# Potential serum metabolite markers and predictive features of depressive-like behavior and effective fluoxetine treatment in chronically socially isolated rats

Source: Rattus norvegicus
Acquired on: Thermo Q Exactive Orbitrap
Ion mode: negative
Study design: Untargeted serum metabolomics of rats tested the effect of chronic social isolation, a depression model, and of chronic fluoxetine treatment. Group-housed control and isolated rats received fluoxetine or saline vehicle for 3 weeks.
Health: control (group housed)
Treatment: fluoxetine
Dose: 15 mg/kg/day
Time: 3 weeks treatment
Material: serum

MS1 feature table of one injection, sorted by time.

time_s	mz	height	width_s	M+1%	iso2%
552	562.316	1.9e5	13	-	-
552	552.332	1.3e5	13	-	-
552	258.057	1.2e5	10	-	-
552	744.392	9.3e4	16	-	-
552	494.325	9.3e4	13	-	-
555	584.357	4.8e5	17	-	-
555	154.059	3.5e5	13	-	-
555	544.317	2.7e5	13	35	29
555	720.394	2.6e5	13	38	-
555	255.233	2.6e5	17	-	-
555	135.086	1.8e5	13	-	-
555	158.083	7.1e4	72	-	-
555	60.262	5.7e4	17	-	-
559	518.282	5.2e5	10	-	-
559	231.932	3.2e5	20	-	-
559	61.988	2.8e5	13	-	-
559	478.294	1.8e5	10	-	-
559	184.098	1.6e5	13	-	-
559	61.591	1.5e5	13	-	-
559	144.068	6.0e4	52	-	-
559	168.982	5.2e4	16	-	-
559	62.039	3.9e4	16	-	-
562	594.297	3.2e5	13	-	-
562	355.067	2.5e5	10	-	-
562	380.257	1.8e5	23	-	-
562	734.366	1.7e5	16	-	-
562	175.037	1.6e5	13	-	-
562	229.049	1.3e5	13	-	-
562	187.110	1.2e5	13	-	-
562	132.031	1.1e5	13	-	-
562	379.245	9.1e4	20	-	-
562	221.903	8.0e4	13	-	-
562	155.875	7.3e4	36	-	-
562	128.073	2.2e4	36	-	-
565	339.898	1.3e5	32	-	-
565	326.125	7.9e4	13	-	-
565	111.010	5.3e4	13	-	-
568	72.943	4.8e5	16	-	-
568	173.010	4.0e5	16	-	-
568	134.866	3.4e5	71	-	-
568	313.056	3.3e5	16	-	-
568	570.297	2.6e5	13	-	-
568	89.048	7.8e4	46	-	-
572	292.140	3.7e5	29	-	-
572	198.809	3.3e5	19	-	-
572	125.874	3.2e5	26	-	-
572	328.117	2.5e5	26	-	-
572	315.093	2.0e5	29	-	-
572	215.014	1.9e5	22	-	-
572	200.806	1.8e5	10	-	-
572	230.998	1.6e5	32	-	-
572	144.031	1.1e5	32	-	-
575	89.023	4.2e5	22	-	-
575	539.043	1.1e5	16	-	-
575	135.034	6.9e4	29	-	-
578	85.030	5.1e5	16	-	-
578	715.114	3.3e5	16	-	-
578	291.067	2.8e5	13	-	-
578	152.987	2.7e5	16	-	-
578	216.946	2.4e5	16	-	-
578	95.015	2.4e5	9	-	-
578	217.118	2.1e5	16	-	-
578	83.014	1.3e5	16	-	-
578	433.044	7.9e4	22	-	-
581	130.089	5.3e5	32	-	-
581	94.926	3.7e5	51	-	-
581	376.039	3.5e5	16	-	-
581	323.036	3.4e5	16	-	-
581	321.039	3.4e5	19	-	-
581	82.972	3.1e5	22	-	-
581	717.111	2.8e5	13	-	-
581	99.010	2.3e5	22	-	-
581	125.026	2.1e5	16	-	-
581	497.076	2.1e5	22	-	-
581	535.049	1.9e5	22	-	-
581	268.036	1.9e5	16	-	-
581	378.036	1.8e5	26	-	-
581	374.042	1.8e5	16	-	-
581	216.944	1.7e5	26	-	-
581	202.109	1.1e5	19	-	-
581	89.030	9.9e4	52	-	-
584	482.046	1.7e5	22	-	-
584	590.049	1.5e5	26	-	-
587	209.067	1.8e5	39	-	-
591	61.988	3.3e5	29	-	-
591	245.114	2.6e5	16	-	-
591	353.988	1.9e5	16	-	-
591	837.008	1.8e5	19	83	-
591	544.491	9.8e4	13	-	-
591	176.953	8.3e4	16	-	-
591	784.003	6.9e4	13	-	-
594	357.981	3.0e5	19	-	-
594	461.990	2.7e5	19	-	-
594	257.055	2.7e5	13	-	-
594	383.485	2.4e5	13	-	-
594	695.333	2.2e5	13	-	-
594	408.987	1.8e5	16	-	-
594	384.483	1.8e5	13	-	-
594	434.490	1.4e5	16	-	-
594	569.992	1.2e5	13	-	-
